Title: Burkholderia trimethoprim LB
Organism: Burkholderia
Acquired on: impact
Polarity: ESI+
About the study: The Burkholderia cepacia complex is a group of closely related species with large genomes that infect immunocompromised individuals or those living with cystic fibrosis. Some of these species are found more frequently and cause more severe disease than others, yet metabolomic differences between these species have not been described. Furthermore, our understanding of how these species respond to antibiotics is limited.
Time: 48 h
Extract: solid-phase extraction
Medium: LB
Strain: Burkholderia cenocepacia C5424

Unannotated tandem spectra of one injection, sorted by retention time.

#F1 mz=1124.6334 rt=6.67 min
strong (>30%): 926.4967 1124.6350
medium (5-30%): 342.1808 344.1808 455.2645 472.2404 583.3235 584.3256 781.4608 782.4642 927.4999
weak (<5%): 454.2285 456.2678 472.2899 555.3292 653.4020 682.3912 928.5024

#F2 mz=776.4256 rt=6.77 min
strong (>30%): 245.1128 776.4224
medium (5-30%): 70.0648 215.1379 229.1539 230.1123 246.1152 296.1959 331.1612 455.2653 530.2967 583.3239 626.3508 725.4190 726.4221 774.4186
weak (<5%): 197.1282 244.1287

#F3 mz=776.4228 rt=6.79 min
strong (>30%): 245.1125 725.4188 776.4246
medium (5-30%): 70.0647 229.1542 230.1130 246.1165 296.1959 331.1606 342.1818 395.2651 455.2639 530.2979 583.3237 626.3490 726.4221 774.4174
weak (<5%): 197.1277

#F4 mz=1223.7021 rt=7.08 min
strong (>30%): 1223.7025
medium (5-30%): 344.1813 455.2643 472.2392 583.3249 752.4736 880.5284 881.5356 926.4964 927.4995
weak (<5%): 229.1516 244.1302 283.1078 342.1806 395.2627 584.3256 682.3914 928.5012

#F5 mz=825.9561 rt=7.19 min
strong (>30%): 227.1017 344.1808 725.4188 825.9578
medium (5-30%): 197.1280 199.1068 229.1170 229.1540 230.1125 296.1967 331.1614 345.1837 395.2642 455.2645 583.3229 584.3265 626.3510 726.4230

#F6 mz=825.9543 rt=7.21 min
strong (>30%): 227.1013 344.1808 725.4194 825.9577
medium (5-30%): 199.1074 229.1177 229.1540 230.1130 244.1278 245.1223 296.1961 331.1596 345.1840 395.2655 455.2652 583.3231 626.3514 726.4219

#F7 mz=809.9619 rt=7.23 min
strong (>30%): 360.1910
medium (5-30%): 263.1385 361.1938 809.9614
weak (<5%): 70.0644 200.1388 228.1330 229.1545 264.1420 362.1965 459.2606

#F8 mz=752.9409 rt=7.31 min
strong (>30%): 360.1916
medium (5-30%): 70.0648 211.1428 229.1540 230.1131 244.1294 263.1382 264.1430 361.1944 752.9421
weak (<5%): 86.0956 116.0698 126.0546 183.1482 195.1116 215.1375 329.2538 362.1958

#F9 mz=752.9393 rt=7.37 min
strong (>30%): 263.1385 360.1913
medium (5-30%): 70.0648 183.1478 211.1429 217.1333 229.1538 244.1303 245.1130 264.1408 361.1956 752.9403
weak (<5%): 86.0957 195.1109 215.1379 230.1140 383.2310 459.2597

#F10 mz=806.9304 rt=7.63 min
strong (>30%): 230.1131
medium (5-30%): 70.0648 183.1487 213.0865 229.1537 231.1168 244.1295 245.1141 337.2242 594.3278 611.3557 806.9354
weak (<5%): 133.0597 211.1438 215.1382 302.1496 365.2199 774.4186

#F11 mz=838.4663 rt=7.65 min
strong (>30%): 245.1125 838.4684
medium (5-30%): 70.0645 226.1180 246.1159 340.1620 342.1819 453.2448 455.2642 583.3248 653.3630 827.4315
weak (<5%): 86.0956 229.1537 230.1135 244.1288 584.3265 654.3655

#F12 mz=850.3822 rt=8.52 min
strong (>30%): 244.1284
medium (5-30%): 70.0647 147.0759 169.1328 245.1318 270.0614 411.1406 440.2496 850.3833
weak (<5%): 197.1279 227.1025 271.0646 298.0556 441.2514 607.2612

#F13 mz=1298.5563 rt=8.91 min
strong (>30%): 337.2223 365.2176 594.3242 595.3269 1298.5585
medium (5-30%): 217.1332 230.1136 245.1283 270.0598 338.2249 366.2204 399.2010 440.2497 461.1192 558.1707 609.3381 610.3438 838.4489

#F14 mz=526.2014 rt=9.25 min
strong (>30%): 228.0145 270.0611
medium (5-30%): 70.0649 223.0644 229.1544 251.0610 255.0371 271.0643 272.0587 284.0779 298.0582 395.1077 526.2037
weak (<5%): 222.0584

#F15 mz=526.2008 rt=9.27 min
strong (>30%): 228.0143 270.0612
medium (5-30%): 70.0655 180.0107 223.0655 229.0171 229.1544 251.0607 255.0370 271.0639 272.0587 284.0774 298.0545 395.1093 526.2038
weak (<5%): 116.0702

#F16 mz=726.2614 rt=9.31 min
strong (>30%): 229.1537 323.0510
medium (5-30%): 70.0645 230.1571 324.0536 726.2618
weak (<5%): 183.1483 253.9928 325.0486 351.0463

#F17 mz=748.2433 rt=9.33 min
strong (>30%): 635.1604 748.2439
medium (5-30%): 70.0642 229.1540 492.1025 538.1075 636.1647
weak (<5%): 323.0496 493.1064 520.0973 539.1104 634.1752 637.1611 745.7319 746.2370

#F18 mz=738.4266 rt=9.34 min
strong (>30%): 218.1487 268.1285 270.1440 738.4271
medium (5-30%): 129.1009 139.0489 141.0650 199.1071 200.1388 216.1337 219.1520 229.1545 269.1316 271.1469 322.1380 337.1498 339.1657 736.4104

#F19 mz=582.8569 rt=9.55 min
strong (>30%): 395.2321 395.7338 404.2378 582.8579
medium (5-30%): 376.2586 396.2357 404.7391 405.2389
weak (<5%): 70.0641 396.7362

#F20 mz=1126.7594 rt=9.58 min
strong (>30%): 376.2587
medium (5-30%): 377.2623 751.5123 752.5137
weak (<5%): 378.2637 394.2699 753.5179

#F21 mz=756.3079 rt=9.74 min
strong (>30%): 263.1385 360.1913
medium (5-30%): 70.0645 264.1405 270.0608 361.1939
weak (<5%): 126.0543 195.1114 229.1543 271.0638 272.0583 362.1971 756.3065

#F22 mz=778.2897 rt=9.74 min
strong (>30%): 778.2905
medium (5-30%): 229.1540 382.1706 450.1994 481.2423 631.2243 632.2245

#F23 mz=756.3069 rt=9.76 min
strong (>30%): 263.1384 360.1909
medium (5-30%): 70.0643 264.1421 270.0612 361.1941
weak (<5%): 126.0544 195.1124 229.1528 756.3071

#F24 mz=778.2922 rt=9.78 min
strong (>30%): 778.2918
medium (5-30%): 229.1543 244.1286 334.1735 631.2250

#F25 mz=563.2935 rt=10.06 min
strong (>30%): 563.2926
medium (5-30%): 398.2323 459.2835 487.2793
weak (<5%): 370.2344

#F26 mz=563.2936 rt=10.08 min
strong (>30%): 563.2941
medium (5-30%): 398.2291 459.2813 487.2795
weak (<5%): 70.0646

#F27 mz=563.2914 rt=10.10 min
strong (>30%): 563.2932
medium (5-30%): 370.2358 398.2295 459.2855 487.2808

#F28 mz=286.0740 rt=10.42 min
strong (>30%): 236.0730 284.0771
medium (5-30%): 86.0956 132.1014 194.0255 225.9978 237.0763 241.0214 242.0276 286.0730
weak (<5%): 152.0154 164.0155 192.0099 195.0332 227.0055 238.0704 243.0190 269.0533

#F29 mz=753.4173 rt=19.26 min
strong (>30%): 753.4177
weak (<5%): 119.0848

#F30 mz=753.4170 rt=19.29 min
strong (>30%): 753.4169
weak (<5%): 119.0847

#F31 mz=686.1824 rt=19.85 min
strong (>30%): 73.0463 207.0309 223.0628 225.0421 281.0501 299.0612 355.0686 371.1008 686.1798
medium (5-30%): 224.0635 266.9984 282.0511 285.0082 297.0825 341.0172 356.0699 372.1012 373.0836

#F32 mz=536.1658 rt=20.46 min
strong (>30%): 73.0461 147.0644 149.0439 281.0500 299.0607
medium (5-30%): 148.0654 207.0311 221.0828 282.0507 283.0474 300.0615 326.9652 344.9765 415.0385 503.1057 504.1061 519.1366 536.1631

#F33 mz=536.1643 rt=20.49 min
strong (>30%): 73.0460 147.0646 149.0440 281.0500 299.0611
medium (5-30%): 207.0315 221.0834 225.0422 282.0507 283.0474 300.0618 326.9647 341.0164 344.9763 503.1065 504.1066 519.1377 536.1644

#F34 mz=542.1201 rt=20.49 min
strong (>30%): 542.1196
medium (5-30%): 283.0482

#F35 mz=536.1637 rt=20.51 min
strong (>30%): 73.0460 147.0644 149.0437 281.0497 299.0603
medium (5-30%): 207.0314 221.0833 225.0416 282.0510 283.0475 300.0609 326.9641 344.9747 415.0354 503.1068 504.1074 519.1375 536.1642

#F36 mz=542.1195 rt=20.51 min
strong (>30%): 542.1208
medium (5-30%): 283.0493

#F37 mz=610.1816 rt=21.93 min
strong (>30%): 73.0457 147.0643 149.0437 221.0831 266.9980 281.0504 285.0080 355.0680 356.0691 610.1833
medium (5-30%): 222.0844 239.0940 267.9981 282.0504 299.0616 326.9658 357.0655 400.9831

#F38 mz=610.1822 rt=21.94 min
strong (>30%): 73.0458 147.0644 149.0437 221.0831 266.9978 281.0499 285.0084 299.0604 355.0687 356.0692 610.1827
medium (5-30%): 222.0843 239.0931 267.9980 282.0507 326.9644 357.0671 400.9828

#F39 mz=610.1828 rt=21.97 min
strong (>30%): 73.0458 147.0644 221.0832 266.9975 281.0499 285.0085 355.0683 356.0690 610.1824
medium (5-30%): 149.0437 222.0836 239.0938 267.9978 282.0500 299.0608 326.9653 357.0667 400.9832
